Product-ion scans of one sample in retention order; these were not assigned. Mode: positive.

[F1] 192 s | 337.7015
[89.059 (77); 133.085 (55); 144.078 (100); 166.087 (50); 174.074 (24); 176.026 (18); 188.100 (57); 205.089 (21); 210.110 (22); 223.058 (28); 232.132 (46); 233.065 (24); 244.170 (39); 251.081 (59); 254.140 (23); 285.158 (21); 292.888 (21); 305.110 (31); 307.163 (35); 315.158 (40); 316.161 (19); 329.185 (46)]

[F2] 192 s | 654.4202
[89.058 (21); 90.061 (3); 133.026 (3); 133.087 (26); 151.097 (4); 177.110 (18); 178.114 (3); 208.099 (4); 221.140 (5); 273.013 (3); 298.036 (3); 309.189 (4); 315.978 (3); 353.214 (4); 392.354 (3); 417.427 (4); 441.264 (3); 447.824 (3); 530.243 (6); 635.385 (49); 636.392 (18); 652.410 (100)]

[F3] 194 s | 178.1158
[91.058 (89); 119.052 (100); 154.944 (23); 167.066 (37); 172.930 (36)]

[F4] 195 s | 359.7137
[80.055 (13); 89.059 (100); 122.064 (16); 133.089 (71); 144.073 (37); 163.026 (13); 165.021 (12); 166.089 (52); 177.115 (31); 188.103 (35); 210.109 (31); 211.120 (15); 227.971 (15); 276.150 (15); 282.110 (13); 322.871 (12); 340.707 (17); 348.026 (19); 351.207 (72); 351.703 (19); 352.224 (20); 358.178 (13)]

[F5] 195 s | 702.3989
[120.034 (2); 153.084 (2); 177.112 (3); 224.743 (4); 240.896 (4); 301.113 (2); 305.156 (2); 330.920 (3); 337.203 (4); 446.671 (3); 499.585 (3); 543.768 (3); 549.781 (3); 586.548 (3); 622.027 (3); 644.007 (4); 645.028 (2); 650.481 (3); 672.377 (3); 673.599 (3); 699.292 (5); 702.402 (100)]

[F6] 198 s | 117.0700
[98.989 (46); 115.056 (78); 117.072 (100)]

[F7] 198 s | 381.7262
[89.059 (91); 122.046 (16); 133.085 (73); 144.078 (40); 159.017 (18); 166.091 (82); 171.135 (14); 173.064 (14); 177.114 (31); 188.105 (34); 196.078 (14); 199.124 (14); 200.131 (16); 209.083 (14); 276.158 (15); 317.276 (13); 329.180 (17); 348.123 (13); 351.017 (18); 351.188 (13); 373.217 (100); 373.713 (32)]

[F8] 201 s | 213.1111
[84.957 (8); 105.032 (7); 131.930 (10); 143.993 (9); 149.943 (5); 157.106 (8); 177.117 (12); 189.968 (7); 195.124 (5); 213.110 (100)]

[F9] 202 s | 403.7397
[89.063 (41); 102.067 (37); 127.097 (37); 133.086 (100); 144.076 (72); 157.016 (30); 158.094 (35); 166.083 (40); 177.111 (40); 188.102 (88); 195.126 (35); 199.129 (30); 221.135 (34); 231.167 (32); 247.930 (39); 259.033 (29); 322.362 (28); 381.198 (34); 382.011 (40); 384.715 (38); 395.230 (99); 397.288 (52)]

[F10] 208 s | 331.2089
[137.012 (2); 145.042 (2); 165.054 (2); 192.789 (2); 196.089 (3); 203.120 (2); 207.134 (3); 227.200 (2); 229.005 (3); 246.921 (3); 256.007 (2); 258.061 (3); 263.063 (3); 271.046 (2); 310.935 (2); 312.938 (2); 314.061 (2); 329.040 (2); 329.191 (19); 331.210 (100)]

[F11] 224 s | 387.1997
[89.061 (7); 118.970 (8); 133.086 (10); 137.062 (8); 140.042 (7); 163.115 (6); 167.987 (6); 171.124 (6); 180.108 (11); 181.163 (8); 193.951 (8); 201.094 (11); 228.934 (11); 230.171 (8); 265.160 (9); 283.258 (6); 297.020 (12); 369.011 (9); 371.197 (8); 385.156 (16); 385.294 (11); 387.201 (100)]

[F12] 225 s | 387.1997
[131.084 (11); 156.946 (6); 163.979 (8); 183.030 (7); 218.990 (6); 232.989 (6); 257.079 (11); 277.053 (5); 283.106 (9); 303.100 (6); 312.947 (8); 326.068 (8); 341.217 (9); 350.201 (8); 363.026 (8); 367.009 (8); 369.011 (6); 369.970 (5); 372.170 (6); 385.193 (5); 385.223 (10); 387.199 (100)]

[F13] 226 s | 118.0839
[115.050 (9); 118.086 (100)]

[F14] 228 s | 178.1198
[74.929 (5); 85.067 (5); 119.045 (18); 152.070 (9); 159.008 (8); 159.114 (6); 166.024 (7); 166.066 (6); 176.026 (8); 178.123 (100)]

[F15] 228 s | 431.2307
[89.060 (10); 126.088 (11); 133.086 (8); 157.084 (10); 218.967 (13); 257.940 (7); 271.051 (8); 281.229 (10); 301.097 (11); 303.871 (6); 305.068 (7); 310.175 (11); 340.217 (8); 354.901 (6); 394.045 (6); 394.232 (9); 396.948 (7); 403.495 (7); 409.986 (8); 421.484 (8); 424.001 (13); 431.227 (100)]

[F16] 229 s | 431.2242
[89.060 (9); 115.960 (6); 133.085 (8); 137.133 (7); 153.126 (6); 177.114 (9); 199.095 (5); 216.178 (5); 221.138 (6); 232.919 (6); 267.152 (6); 291.954 (5); 331.114 (6); 347.015 (6); 349.171 (7); 371.208 (8); 387.936 (6); 390.997 (6); 397.306 (6); 397.983 (10); 425.002 (6); 431.224 (100)]

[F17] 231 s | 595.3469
[114.072 (12); 157.033 (10); 167.098 (9); 186.070 (12); 189.075 (9); 216.935 (9); 297.025 (9); 323.220 (9); 344.167 (11); 345.179 (34); 346.183 (17); 371.128 (9); 413.039 (9); 444.775 (14); 468.234 (11); 470.272 (28); 471.274 (14); 499.291 (11); 512.840 (10); 525.121 (9); 593.337 (47); 595.343 (100)]

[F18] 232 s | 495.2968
[241.183 (2); 306.676 (2); 321.220 (3); 396.326 (77); 397.331 (22); 411.089 (2); 414.337 (100); 415.297 (2); 415.338 (31); 416.339 (8); 468.537 (2); 495.296 (32)]

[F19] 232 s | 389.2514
[77.004 (3); 115.052 (5); 145.097 (4); 183.121 (4); 206.113 (3); 215.156 (3); 230.953 (3); 231.044 (3); 247.170 (2); 274.943 (3); 285.951 (2); 303.085 (5); 325.876 (2); 346.032 (2); 364.829 (5); 365.939 (3); 370.002 (6); 373.266 (3); 387.236 (11); 389.252 (100)]

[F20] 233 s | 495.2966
[125.120 (3); 133.087 (3); 396.326 (51); 397.331 (13); 398.336 (3); 414.337 (100); 415.340 (19); 415.740 (2); 416.368 (4); 495.295 (28)]

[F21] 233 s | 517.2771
[131.084 (18); 141.074 (24); 177.114 (20); 219.039 (32); 232.206 (16); 246.935 (34); 247.151 (18); 249.850 (20); 251.095 (17); 262.857 (22); 308.801 (16); 363.083 (27); 372.237 (16); 386.395 (25); 387.989 (17); 395.242 (16); 396.328 (23); 397.335 (46); 412.322 (25); 470.903 (19); 503.917 (23); 517.276 (100)]

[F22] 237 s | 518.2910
[89.057 (28); 99.985 (27); 133.082 (23); 144.076 (15); 146.097 (29); 155.108 (14); 215.128 (13); 216.138 (20); 257.003 (16); 282.208 (14); 364.148 (13); 371.930 (13); 398.345 (21); 413.166 (15); 434.040 (17); 434.249 (13); 450.021 (14); 461.949 (13); 465.872 (17); 497.039 (19); 501.293 (14); 518.294 (100)]

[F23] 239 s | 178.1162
[91.030 (20); 119.048 (100); 130.997 (39); 140.993 (28); 150.069 (23); 155.034 (26); 159.012 (30); 159.083 (23)]

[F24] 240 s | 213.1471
[98.969 (7); 99.080 (5); 109.090 (9); 118.945 (8); 144.002 (7); 149.027 (6); 149.937 (7); 162.963 (8); 177.130 (4); 184.954 (7); 189.047 (8); 195.123 (7); 196.130 (7); 213.146 (100)]

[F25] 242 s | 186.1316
[75.025 (7); 77.005 (10); 108.052 (6); 116.997 (6); 119.951 (6); 125.967 (6); 127.095 (27); 128.094 (10); 128.953 (13); 145.104 (36); 163.116 (100); 164.115 (11); 167.054 (7); 181.125 (22); 186.131 (26)]

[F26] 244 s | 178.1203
[92.059 (7); 98.987 (5); 119.048 (15); 131.081 (4); 141.072 (5); 178.124 (100)]

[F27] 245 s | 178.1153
[119.049 (100); 128.955 (62); 154.939 (43); 159.011 (71); 169.960 (64)]

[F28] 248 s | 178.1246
[115.991 (5); 119.047 (7); 131.005 (7); 134.015 (4); 178.124 (100)]

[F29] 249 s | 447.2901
[143.079 (4); 159.009 (4); 173.075 (4); 204.113 (5); 273.045 (5); 275.086 (5); 277.178 (3); 280.894 (3); 284.922 (3); 285.109 (3); 295.132 (5); 308.994 (3); 310.866 (6); 325.154 (3); 329.033 (4); 340.929 (4); 375.199 (4); 387.014 (3); 400.148 (5); 412.957 (4); 445.216 (4); 447.293 (100)]

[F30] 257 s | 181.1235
[97.968 (8); 111.081 (7); 115.976 (6); 121.104 (10); 135.116 (17); 137.102 (7); 146.095 (7); 155.047 (5); 156.972 (6); 159.969 (9); 162.992 (6); 163.109 (16); 181.124 (100)]

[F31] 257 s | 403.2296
[116.962 (7); 117.956 (6); 137.005 (7); 140.993 (6); 158.997 (7); 163.184 (8); 179.097 (6); 186.067 (8); 219.000 (6); 223.171 (9); 236.085 (8); 251.085 (10); 252.924 (6); 273.073 (8); 289.948 (8); 331.973 (7); 346.984 (8); 362.877 (6); 379.014 (8); 380.006 (9); 382.245 (10); 403.232 (100)]

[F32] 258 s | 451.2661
[110.074 (5); 150.090 (4); 166.071 (4); 187.108 (5); 209.099 (4); 232.048 (4); 239.028 (4); 271.146 (3); 274.137 (4); 302.201 (4); 312.930 (3); 333.136 (3); 337.213 (3); 349.225 (3); 351.239 (3); 375.955 (3); 386.262 (4); 391.249 (3); 400.973 (4); 403.107 (4); 443.169 (6); 451.266 (100)]

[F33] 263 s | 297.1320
[123.118 (6); 125.133 (7); 153.116 (5); 170.157 (6); 173.088 (8); 181.097 (5); 183.020 (5); 195.066 (7); 195.984 (6); 210.885 (5); 223.171 (7); 226.157 (6); 227.054 (7); 235.130 (14); 236.140 (9); 237.109 (7); 263.043 (9); 274.078 (5); 281.069 (5); 295.154 (12); 295.197 (4); 297.133 (100)]

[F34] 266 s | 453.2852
[99.084 (6); 121.105 (8); 137.098 (7); 154.980 (7); 175.105 (7); 194.129 (7); 202.009 (7); 203.181 (5); 229.164 (7); 259.125 (7); 276.115 (6); 337.206 (7); 375.253 (6); 381.028 (6); 421.286 (7); 426.130 (6); 428.023 (6); 429.212 (5); 430.157 (9); 431.128 (5); 451.261 (8); 453.285 (100)]

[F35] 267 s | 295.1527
[95.082 (5); 121.063 (7); 125.019 (6); 131.083 (6); 134.010 (5); 135.119 (11); 149.129 (6); 151.114 (5); 153.128 (7); 159.120 (7); 163.062 (6); 173.116 (4); 195.912 (5); 223.920 (5); 224.961 (7); 234.100 (5); 235.114 (4); 235.149 (5); 295.157 (100)]

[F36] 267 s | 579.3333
[141.048 (7); 143.110 (7); 144.116 (8); 164.926 (8); 189.010 (5); 203.095 (7); 227.136 (7); 309.118 (6); 410.990 (7); 421.180 (6); 423.241 (6); 445.789 (11); 462.319 (7); 471.518 (7); 491.276 (6); 501.507 (5); 509.567 (7); 512.923 (12); 539.805 (8); 545.722 (10); 577.314 (7); 579.330 (100)]

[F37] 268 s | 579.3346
[139.114 (8); 176.891 (15); 188.150 (13); 197.917 (9); 218.036 (8); 231.137 (8); 232.996 (12); 249.006 (7); 348.167 (11); 359.063 (7); 380.985 (8); 453.553 (8); 475.427 (8); 478.988 (7); 503.967 (8); 524.295 (9); 556.002 (8); 561.364 (8); 575.351 (8); 576.041 (11); 576.382 (15); 579.334 (100)]

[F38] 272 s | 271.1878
[93.069 (6); 115.060 (8); 123.082 (9); 135.083 (9); 175.145 (9); 179.109 (15); 186.022 (9); 194.992 (9); 201.868 (8); 217.200 (5); 227.118 (8); 252.207 (10); 271.187 (100)]

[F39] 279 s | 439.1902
[91.055 (7); 113.089 (10); 125.099 (7); 133.095 (9); 166.007 (8); 199.107 (22); 226.186 (11); 237.146 (10); 241.164 (8); 253.923 (9); 259.133 (10); 298.174 (11); 323.174 (9); 355.264 (10); 376.859 (8); 379.168 (24); 389.231 (8); 417.041 (10); 419.191 (8); 429.482 (10); 437.251 (8); 439.195 (100)]

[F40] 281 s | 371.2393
[77.005 (7); 99.080 (7); 171.952 (6); 181.048 (9); 209.066 (9); 210.989 (8); 221.161 (9); 225.939 (9); 229.922 (9); 233.112 (9); 237.139 (8); 264.988 (6); 289.983 (7); 313.943 (8); 329.686 (6); 334.220 (7); 348.984 (8); 351.213 (6); 355.255 (7); 360.011 (7); 369.237 (7); 371.237 (100)]

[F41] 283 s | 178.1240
[79.052 (6); 98.018 (7); 119.049 (19); 122.060 (5); 140.998 (5); 159.005 (13); 178.123 (100)]

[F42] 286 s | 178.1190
[76.930 (53); 91.055 (79); 118.923 (46); 119.049 (100); 132.106 (33); 136.927 (46)]

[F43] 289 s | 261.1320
[81.037 (8); 128.948 (7); 162.980 (8); 175.073 (6); 181.999 (8); 182.097 (10); 191.087 (11); 193.137 (10); 239.109 (7); 243.136 (9); 244.125 (7); 245.925 (9); 261.133 (100)]

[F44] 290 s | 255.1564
[95.087 (11); 117.049 (15); 125.030 (6); 139.072 (10); 158.928 (9); 171.030 (6); 183.017 (12); 195.012 (8); 204.114 (11); 205.099 (9); 210.092 (7); 216.010 (11); 232.945 (8); 236.234 (9); 239.151 (20); 242.071 (8); 255.154 (100)]

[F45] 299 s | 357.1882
[113.084 (10); 151.147 (8); 187.058 (10); 199.070 (9); 223.049 (7); 274.152 (6); 287.124 (12); 289.194 (5); 337.144 (6); 337.209 (8); 338.212 (6); 341.255 (6); 353.173 (7); 355.250 (16); 357.190 (100)]

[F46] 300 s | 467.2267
[89.059 (6); 109.066 (15); 118.074 (7); 121.103 (7); 131.086 (14); 147.118 (15); 148.119 (12); 159.127 (7); 169.017 (8); 171.138 (100); 187.146 (6); 266.194 (8); 271.961 (8); 332.985 (7); 347.183 (19); 358.023 (7); 391.146 (8); 407.200 (16); 409.189 (10); 453.294 (17); 465.226 (7); 467.228 (65)]

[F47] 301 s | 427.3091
[133.086 (7); 171.138 (100); 172.142 (7); 173.139 (2); 177.111 (3); 366.225 (2); 409.279 (17)]

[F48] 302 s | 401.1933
[106.035 (36); 109.100 (37); 115.958 (59); 117.958 (40); 126.976 (32); 133.981 (33); 134.968 (30); 163.093 (31); 165.951 (46); 176.957 (33); 247.937 (38); 275.107 (48); 341.128 (40); 343.142 (84); 346.995 (88); 348.187 (30); 357.985 (40); 369.216 (43); 379.000 (100); 382.018 (33); 399.158 (44); 399.232 (33)]

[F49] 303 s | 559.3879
[89.060 (8); 133.086 (5); 171.139 (100); 172.142 (13); 177.111 (3); 215.165 (2); 221.135 (2); 303.216 (3); 541.361 (17); 542.366 (6); 543.357 (3); 559.391 (11)]

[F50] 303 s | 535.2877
[152.956 (7); 175.148 (8); 217.118 (8); 256.978 (6); 267.119 (9); 280.172 (6); 285.176 (6); 299.171 (8); 327.187 (8); 344.142 (6); 355.164 (8); 386.163 (7); 391.148 (8); 397.257 (8); 417.111 (8); 439.256 (13); 443.224 (6); 455.346 (6); 455.374 (7); 532.308 (11); 533.294 (44); 535.290 (100)]

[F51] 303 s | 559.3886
[89.060 (4); 133.086 (4); 171.139 (100); 172.143 (11); 177.113 (3); 303.216 (3); 541.359 (29); 542.365 (8); 559.390 (16)]

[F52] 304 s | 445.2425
[81.034 (6); 127.076 (6); 147.121 (5); 151.108 (5); 187.147 (5); 197.032 (5); 224.011 (4); 275.102 (6); 301.119 (6); 302.165 (5); 331.227 (5); 350.140 (5); 353.089 (5); 387.242 (4); 405.091 (5); 410.145 (4); 410.865 (4); 412.718 (6); 425.126 (7); 443.258 (5); 443.300 (6); 445.244 (100)]

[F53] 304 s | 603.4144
[89.060 (4); 133.086 (5); 171.139 (100); 172.143 (14); 177.113 (3); 585.382 (16); 586.392 (5); 603.416 (18)]

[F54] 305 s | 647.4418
[89.058 (6); 133.086 (7); 171.139 (100); 172.143 (14); 177.113 (4); 215.161 (2); 303.217 (2); 629.409 (15); 630.416 (3); 647.442 (23)]

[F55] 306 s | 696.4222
[153.132 (2); 166.073 (2); 325.148 (2); 357.134 (2); 435.925 (2); 551.303 (5); 593.773 (2); 675.265 (2); 694.678 (2); 696.422 (100)]

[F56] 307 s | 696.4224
[96.051 (2); 133.083 (3); 172.147 (6); 237.091 (2); 315.040 (2); 326.161 (2); 399.070 (2); 429.048 (3); 438.174 (2); 442.187 (2); 511.153 (2); 534.666 (2); 538.258 (2); 551.307 (6); 552.311 (3); 593.264 (2); 616.743 (2); 639.270 (2); 675.277 (4); 693.518 (3); 693.655 (2); 696.425 (100)]

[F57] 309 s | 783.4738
[90.061 (3); 171.146 (3); 172.137 (3); 175.149 (4); 177.127 (3); 266.051 (3); 289.020 (3); 322.083 (2); 396.234 (3); 399.078 (3); 467.223 (2); 470.218 (2); 598.068 (4); 627.351 (2); 645.309 (2); 759.862 (3); 765.076 (3); 777.948 (2); 779.514 (14); 780.519 (3); 781.312 (4); 783.471 (100)]

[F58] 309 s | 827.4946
[171.140 (23); 172.135 (5); 177.113 (9); 268.208 (5); 368.205 (7); 392.265 (8); 394.932 (5); 455.259 (5); 480.565 (7); 491.257 (7); 526.263 (5); 608.116 (6); 682.549 (5); 683.370 (8); 692.982 (5); 709.371 (5); 724.052 (5); 796.222 (5); 806.008 (5); 823.520 (9); 824.543 (7); 827.488 (100)]

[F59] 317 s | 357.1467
[110.018 (10); 113.094 (6); 134.040 (6); 137.059 (6); 167.058 (9); 171.081 (9); 179.151 (6); 183.115 (6); 241.161 (5); 242.164 (6); 243.203 (5); 271.123 (8); 281.321 (7); 314.191 (11); 316.677 (9); 321.902 (6); 333.175 (7); 339.269 (7); 341.254 (8); 355.166 (10); 355.247 (20); 357.148 (100)]

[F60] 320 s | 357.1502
[95.085 (10); 145.028 (6); 156.985 (8); 172.048 (11); 181.085 (7); 193.161 (5); 200.045 (6); 236.146 (7); 263.027 (7); 283.160 (10); 314.202 (11); 314.668 (9); 321.220 (5); 322.229 (6); 332.311 (6); 339.263 (7); 340.058 (5); 341.254 (10); 355.105 (7); 355.224 (9); 355.259 (6); 357.146 (100)]

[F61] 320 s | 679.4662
[131.072 (7); 150.074 (8); 179.013 (6); 267.120 (7); 289.224 (7); 343.128 (23); 357.152 (18); 361.865 (8); 372.932 (8); 401.142 (8); 445.101 (7); 480.334 (7); 552.637 (7); 559.111 (6); 564.645 (6); 611.282 (7); 636.100 (6); 659.353 (8); 677.300 (8); 677.327 (8); 677.446 (6); 679.460 (100)]

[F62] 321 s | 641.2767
[119.083 (9); 126.080 (9); 157.079 (10); 157.126 (9); 161.098 (10); 170.110 (9); 173.136 (11); 199.148 (14); 245.121 (10); 320.206 (10); 337.145 (10); 349.173 (11); 349.200 (9); 357.143 (11); 424.149 (9); 437.173 (10); 521.239 (20); 522.277 (10); 563.135 (9); 581.257 (11); 639.296 (24); 641.282 (100)]

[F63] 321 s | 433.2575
[119.084 (16); 143.012 (11); 180.132 (12); 198.163 (10); 240.988 (11); 255.107 (15); 277.003 (18); 337.215 (10); 369.160 (14); 374.234 (10); 387.143 (20); 388.167 (19); 405.168 (70); 406.174 (14); 407.164 (18); 408.147 (10); 410.143 (9); 424.178 (11); 428.181 (12); 429.175 (10); 431.245 (14); 433.260 (100)]

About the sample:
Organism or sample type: Homo sapiens
Acquired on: maXis
Preparation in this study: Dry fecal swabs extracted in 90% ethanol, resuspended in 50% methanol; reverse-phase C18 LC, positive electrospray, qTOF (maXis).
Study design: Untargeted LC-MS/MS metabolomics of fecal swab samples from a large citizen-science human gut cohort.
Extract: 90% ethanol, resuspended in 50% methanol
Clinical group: unhealthy (not otherwise specified)
Material: feces
Dataset: AmericanGut3K dataset
Accession: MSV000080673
